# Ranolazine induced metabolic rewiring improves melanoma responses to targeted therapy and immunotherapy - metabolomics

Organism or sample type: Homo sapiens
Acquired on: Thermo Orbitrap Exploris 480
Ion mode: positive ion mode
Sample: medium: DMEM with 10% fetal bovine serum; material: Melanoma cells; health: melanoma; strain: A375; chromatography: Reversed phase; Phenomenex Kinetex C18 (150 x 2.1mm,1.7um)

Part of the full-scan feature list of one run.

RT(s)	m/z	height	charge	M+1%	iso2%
39	332.751	5.4e5	-	-	-
39	274.792	5.2e5	-	-	-
39	191.040	5.1e5	-	-	-
39	412.738	5.0e5	-	-	-
39	690.552	4.9e5	-	-	-
39	432.741	4.8e5	-	-	-
39	532.650	4.6e5	-	-	-
39	374.783	4.5e5	-	-	-
39	284.841	4.4e5	-	-	-
39	576.632	4.0e5	-	-	-
39	470.697	4.0e5	-	-	-
39	474.691	3.9e5	-	-	-
39	240.860	3.7e5	-	-	-
39	214.836	3.7e5	-	-	-
39	530.653	3.7e5	-	-	-
39	416.733	3.6e5	-	-	-
39	518.673	3.6e5	-	-	-
39	460.714	3.6e5	-	-	-
39	274.839	3.3e5	-	-	-
39	482.744	3.2e5	-	-	-
39	142.901	2.8e5	-	-	-
39	401.913	2.7e5	-	-	-
39	266.011	2.6e5	-	-	-
39	338.051	2.4e5	-	-	-
39	358.774	2.3e5	-	-	-
39	598.661	2.2e5	-	-	-
39	656.620	1.5e5	-	-	-
39	714.579	1.1e5	-	-	-
40	260.862	9.3e5	-	-	-
40	158.922	6.8e5	-	-	-
40	376.780	4.9e5	-	-	-
40	150.112	4.2e5	-	-	-
40	326.014	4.0e5	-	-	-
40	143.988	3.0e5	-	-	-
40	347.996	1.8e5	-	-	-
40	221.988	1.8e5	-	-	-
40	124.938	1.8e5	-	-	-
40	416.780	1.7e5	-	-	-
40	380.821	1.5e5	-	-	-
40	505.797	1.4e5	-	-	-
40	634.638	1.0e5	-	-	-
40	418.777	1.0e5	-	-	-
40	333.965	1.0e6	-	-	-
40	164.029	6.7e5	-	-	-
40	249.983	5.8e5	-	-	-
40	329.924	5.4e5	-	-	-
40	290.001	5.2e5	-	-	-
40	273.962	5.0e5	-	-	-
40	102.055	4.5e5	-	-	-
40	431.942	3.2e5	-	-	-
40	331.921	3.0e5	-	-	-
40	389.879	2.8e5	-	-	-
40	387.882	2.7e5	-	-	-
40	210.134	2.6e5	-	-	-
40	229.980	2.5e5	-	-	-
40	447.838	2.0e5	-	-	-
40	126.022	1.8e5	-	-	-
40	327.957	1.7e5	-	-	-
40	251.980	1.7e5	-	-	-
40	529.823	1.7e5	-	-	-
40	283.988	1.6e5	-	-	-
40	509.838	1.4e5	-	-	-
40	216.063	1.3e5	-	-	-
40	152.032	1.3e5	-	-	-
40	413.906	1.2e5	-	-	-
40	73.065	9.3e4	-	-	-
40	170.042	9.1e5	-	-	-
40	163.116	8.6e5	-	-	-
40	216.014	5.7e5	-	-	-
40	391.924	4.6e5	-	-	-
40	237.996	4.1e5	-	-	-
40	84.044	3.4e5	-	-	-
40	453.924	3.1e5	-	-	-
40	84.081	2.1e5	-	-	-
40	114.066	1.8e5	-	-	-
40	409.960	1.8e5	-	-	-
40	375.966	1.8e5	-	-	-
40	511.883	1.7e5	-	-	-
40	298.082	1.7e5	-	-	-
40	349.939	1.7e5	-	-	-
40	393.921	1.6e5	-	-	-
40	451.879	1.5e5	-	-	-
40	507.841	1.4e5	-	-	-
40	323.011	1.2e5	-	-	-
40	589.779	1.1e5	-	-	-
40	335.948	1.0e5	-	-	-
40	440.824	1.0e5	-	-	-
40	297.082	8.2e5	-	-	-
40	133.074	5.3e5	-	-	-
40	154.059	5.2e5	-	-	-
40	404.848	4.3e5	-	-	-
40	315.143	1.8e5	-	-	-
40	129.066	1.7e5	-	-	-
40	299.079	1.6e5	-	-	-
40	242.642	1.6e5	-	-	-
40	313.966	1.3e5	-	-	-
40	100.989	1.0e5	-	-	-
40	114.073	9.8e4	-	-	-
40	281.248	9.3e4	-	-	-
40	242.248	7.2e4	-	-	-
40	522.762	6.9e4	-	-	-
41	146.118	1.2e6	-	-	-
41	664.117	8.5e5	-	-	-
41	332.095	6.6e5	-	-	-
41	686.099	4.7e5	-	-	-
41	354.077	3.6e5	-	-	-
41	310.113	3.3e5	-	-	-
41	87.081	2.5e5	-	-	-
41	299.062	1.8e5	-	-	-
41	324.059	1.4e5	-	-	-
41	578.724	1.2e5	-	-	-
41	74.096	9.9e4	-	-	-
41	420.822	9.0e4	-	-	-
41	134.027	8.6e5	-	-	-
41	348.070	5.2e5	-	-	-
41	141.066	2.1e5	-	-	-
41	192.987	1.5e5	-	-	-
41	162.076	1.4e5	-	-	-
42	220.019	1.1e6	-	-	-
42	236.998	1.1e6	-	-	-
42	327.080	9.3e5	-	-	-
42	178.993	9.0e5	-	-	-
42	119.090	8.8e5	-	-	-
42	307.083	7.8e5	-	-	-
42	368.029	7.8e5	-	-	-
42	212.053	6.9e5	-	-	-
42	489.954	5.8e5	-	-	-
42	160.133	5.3e5	-	-	-
42	433.992	4.4e5	-	-	-
42	591.973	4.3e5	-	-	-
42	200.975	4.2e5	-	-	-
42	551.955	4.1e5	-	-	-
42	491.951	3.8e5	-	-	-
42	613.955	3.6e5	-	-	-
42	156.077	3.6e5	-	-	-
42	130.086	3.0e5	-	-	-
42	136.076	3.0e5	-	-	-
42	176.066	2.8e5	-	-	-
42	569.991	2.4e5	-	-	-
42	187.108	2.2e5	-	-	-
42	258.933	2.2e5	-	-	-
42	547.913	2.2e5	-	-	-
42	158.154	1.8e5	-	-	-
42	607.869	1.6e5	-	-	-
42	185.115	8.8e4	-	-	-
42	232.154	6.9e5	-	-	-
42	234.025	4.5e5	-	-	-
42	360.047	3.8e5	-	-	-
42	441.189	3.6e5	-	-	-
42	609.913	2.6e5	-	-	-
42	296.025	2.0e5	-	-	-
42	383.204	1.5e5	-	-	-
42	181.084	8.4e4	-	-	-
42	252.946	8.2e4	-	-	-
42	194.115	1.1e6	1	10	-
42	216.923	7.8e5	-	-	-
42	180.099	4.9e5	-	-	-
42	90.977	3.4e5	-	-	-
42	227.408	2.7e5	-	-	-
42	167.090	2.3e5	-	-	-
42	300.863	2.0e5	-	-	-
42	456.720	9.3e5	-	-	-
42	374.735	7.8e5	-	-	-
42	396.765	7.8e5	-	-	-
42	458.717	6.3e5	-	-	-
42	296.821	5.3e5	-	-	-
42	454.723	5.2e5	-	-	-
42	344.845	4.0e5	-	-	-
42	316.824	4.0e5	-	-	-
42	285.996	3.0e5	-	-	-
42	462.806	2.4e5	-	-	-
42	630.596	2.1e5	-	-	-
42	266.850	1.7e5	-	-	-
42	520.765	1.4e5	-	-	-
42	326.805	1.4e5	-	-	-
42	178.009	1.3e5	-	-	-
42	212.839	1.2e5	-	-	-
42	436.688	1.2e5	-	-	-
42	450.665	1.1e5	-	-	-
42	474.739	1.1e5	-	-	-
42	692.549	1.0e5	-	-	-
42	596.664	1.0e5	-	-	-
42	332.798	1.0e5	-	-	-
42	283.988	8.2e4	-	-	-
42	193.028	7.8e4	-	-	-
43	398.762	1.1e6	-	-	-
43	372.738	1.0e6	-	-	-
43	316.776	1.0e6	-	-	-
43	312.782	8.8e5	-	-	-
43	430.697	7.8e5	-	-	-
43	432.694	6.7e5	-	-	-
43	271.965	6.3e5	-	-	-
43	400.806	6.3e5	-	-	-
43	514.679	5.6e5	-	-	-
43	370.741	4.9e5	-	-	-
43	400.759	4.8e5	-	-	-
43	318.821	4.4e5	-	-	-
43	488.655	4.3e5	-	-	-
43	490.652	4.3e5	-	-	-
43	342.800	4.1e5	-	-	-
43	402.803	3.9e5	-	-	-
43	458.765	3.9e5	-	-	-
43	518.720	3.5e5	-	-	-
43	460.762	3.2e5	-	-	-
43	200.907	3.0e5	-	-	-
43	318.773	2.9e5	-	-	-
43	438.780	2.8e5	-	-	-
43	516.723	2.8e5	-	-	-
43	330.753	2.8e5	-	-	-
43	512.682	2.7e5	-	-	-
43	576.679	2.4e5	-	-	-
43	632.593	2.3e5	-	-	-
43	482.744	2.3e5	-	-	-
43	690.552	2.2e5	-	-	-
43	546.614	2.0e5	-	-	-
43	416.733	2.0e5	-	-	-
43	332.750	1.8e5	-	-	-
43	422.788	1.8e5	-	-	-
43	598.661	1.7e5	-	-	-
43	378.824	1.6e5	-	-	-
43	576.632	1.6e5	-	-	-
43	574.682	1.6e5	-	-	-
43	608.567	1.6e5	-	-	-
43	506.626	1.5e5	-	-	-
43	634.590	1.4e5	-	-	-
43	520.717	1.4e5	-	-	-
43	166.934	1.4e5	-	-	-
43	389.879	1.3e5	-	-	-
43	360.819	1.3e5	-	-	-
43	386.715	1.3e5	-	-	-
43	224.865	1.2e5	-	-	-
43	424.785	1.2e5	-	-	-
43	418.777	1.2e5	-	-	-
43	334.795	1.1e5	-	-	-
43	402.756	1.1e5	-	-	-
43	600.659	9.6e4	-	-	-
43	289.945	9.3e4	-	-	-
43	476.736	8.9e4	-	-	-
43	634.638	8.6e4	-	-	-
43	246.868	8.6e4	-	-	-
43	338.051	7.1e4	-	-	-
43	284.889	1.1e6	-	-	-
43	214.006	7.6e5	-	-	-
43	358.821	2.4e5	-	-	-
43	496.739	2.1e5	-	-	-
43	530.653	1.6e5	-	-	-
43	498.783	1.4e5	-	-	-
43	578.724	1.3e5	-	-	-
43	638.679	1.2e5	-	-	-
43	306.871	1.2e5	-	-	-
43	440.825	1.2e5	-	-	-
43	538.705	1.1e5	-	-	-
43	658.617	1.1e5	-	-	-
43	229.980	9.9e4	-	-	-
43	251.980	9.1e4	-	-	-
43	440.777	9.1e4	-	-	-
43	522.762	9.1e4	-	-	-
43	636.683	7.7e4	-	-	-
43	498.735	7.3e4	-	-	-
43	322.863	4.1e5	-	-	-
43	336.840	1.8e5	-	-	-
43	230.964	1.6e5	-	-	-
43	88.039	1.2e5	-	-	-
43	580.721	1.1e5	-	-	-
43	560.783	9.1e4	-	-	-
43	500.780	8.6e4	-	-	-
43	217.105	1.0e6	-	-	-
43	404.848	5.5e5	-	-	-
43	218.139	4.9e5	-	-	-
43	261.131	4.1e5	-	-	-
43	144.102	2.2e5	-	-	-
43	275.110	1.1e5	-	-	-
43	420.822	1.0e5	-	-	-
43	206.131	9.0e4	-	-	-
43	298.952	7.7e4	-	-	-
43	290.803	7.0e4	-	-	-
43	652.053	6.2e4	-	-	-
44	382.866	1.1e6	-	-	-
44	278.881	4.1e5	-	-	-
44	132.066	3.2e5	-	-	-
44	502.825	2.8e5	-	-	-
44	231.084	1.9e5	-	-	-
44	398.840	1.6e5	-	-	-
44	244.896	1.5e5	-	-	-
44	524.806	9.0e4	-	-	-
44	353.984	9.0e4	-	-	-
44	384.967	6.9e4	-	-	-
44	240.925	6.6e5	-	-	-
44	480.843	2.3e5	-	-	-
44	409.960	1.5e5	-	-	-
44	600.802	1.3e5	-	-	-
44	268.821	1.0e5	-	-	-
44	622.784	1.0e5	-	-	-
44	187.133	1.0e5	-	-	-
44	445.973	9.3e4	-	-	-
44	323.011	9.0e4	-	-	-
44	664.117	8.7e4	-	-	-
44	403.250	5.0e4	-	-	-
44	360.884	2.4e5	-	-	-
44	251.889	1.6e5	-	-	-
44	338.902	1.3e5	-	-	-
44	458.861	1.3e5	-	-	-
44	330.821	8.7e4	-	-	-
44	392.821	8.6e4	-	-	-
44	284.266	8.2e4	-	-	-
44	171.102	6.0e4	-	-	-
44	201.149	5.4e4	-	-	-
44	125.060	5.0e4	-	-	-
44	84.044	3.6e5	-	-	-
44	114.055	2.0e5	-	-	-
44	338.102	7.3e4	-	-	-
44	451.035	6.0e4	-	-	-
44	292.103	5.4e4	-	-	-
44	369.352	5.1e4	-	-	-
45	284.295	3.4e5	-	-	-
45	126.022	2.3e5	-	-	-
45	157.026	1.4e5	-	-	-
45	173.092	1.3e5	-	-	-
45	171.076	1.1e5	-	-	-
45	187.126	9.8e4	-	-	-
45	333.570	7.6e4	-	-	-
45	152.071	7.0e4	-	-	-
45	158.081	6.7e4	-	-	-
45	403.248	5.7e4	-	-	-
45	162.076	5.6e4	-	-	-
45	466.006	5.1e4	-	-	-
45	310.113	1.6e5	-	-	-
45	405.009	1.2e5	-	-	-
45	272.862	1.2e5	-	-	-
45	481.969	8.9e4	-	-	-
45	229.236	8.0e4	-	-	-
45	348.071	7.0e4	-	-	-
45	429.040	6.3e4	-	-	-
45	609.093	6.2e4	-	-	-
45	274.092	5.3e4	-	-	-
45	173.958	5.0e4	-	-	-
45	100.076	5.1e5	-	-	-
45	291.907	3.9e5	-	-	-
45	518.296	2.2e5	-	-	-
45	459.987	1.9e5	-	-	-
45	338.065	1.7e5	-	-	-
45	175.090	1.6e5	-	-	-
45	348.857	1.4e5	-	-	-
45	637.157	1.0e5	-	-	-
45	241.155	9.6e4	-	-	-
45	354.097	8.2e4	-	-	-
45	275.935	8.2e4	-	-	-
45	271.075	7.4e4	-	-	-
45	86.060	6.7e4	-	-	-
45	332.934	6.7e4	-	-	-
45	259.021	6.3e4	-	-	-
46	256.264	1.2e6	1	18	-
46	178.099	7.3e5	-	-	-
46	187.000	3.6e5	-	-	-
46	140.011	3.4e5	-	-	-
46	180.096	2.5e5	-	-	-
46	520.312	2.4e5	1	32	-
46	309.089	2.2e5	-	-	-
46	615.175	2.1e5	-	-	-
46	100.989	1.9e5	-	-	-
46	195.123	1.8e5	-	-	-
46	370.839	1.8e5	-	-	-
46	146.980	1.5e5	-	-	-
46	179.048	1.4e5	-	-	-
46	145.026	1.3e5	-	-	-
46	171.005	1.0e5	-	-	-
46	233.059	9.1e4	-	-	-
46	77.023	8.2e4	-	-	-
46	146.081	7.6e4	-	-	-
46	267.232	6.9e4	-	-	-
46	116.995	6.7e4	-	-	-
46	204.087	6.5e4	-	-	-
46	113.000	6.0e4	-	-	-
46	103.050	5.6e4	-	-	-
46	374.042	5.2e4	-	-	-
46	397.987	5.1e4	-	-	-
46	706.066	5.1e4	-	-	-
46	568.312	4.9e4	-	-	-
46	343.212	1.0e6	1	23	-
46	218.139	6.5e5	1	14	-
46	120.081	2.3e5	-	-	-
46	534.327	2.3e5	1	44	-
46	150.058	2.0e5	-	-	-
46	136.076	1.8e5	-	-	-
46	593.158	8.6e4	-	-	-
46	157.085	7.0e4	-	-	-
46	79.021	6.9e4	-	-	-
46	168.990	6.9e4	-	-	-
46	270.933	6.2e4	-	-	-
46	295.227	6.1e4	-	-	-
46	251.201	5.6e4	-	-	-
46	139.050	5.3e4	-	-	-
46	403.219	5.0e4	-	-	-
46	142.948	1.2e6	-	-	-
46	322.077	1.1e6	1	14	-
46	165.055	7.5e5	1	12	11
46	215.016	6.0e5	-	-	-
46	198.037	5.2e5	-	-	-
46	448.291	5.1e5	1	24	-
46	228.232	5.1e5	-	-	-
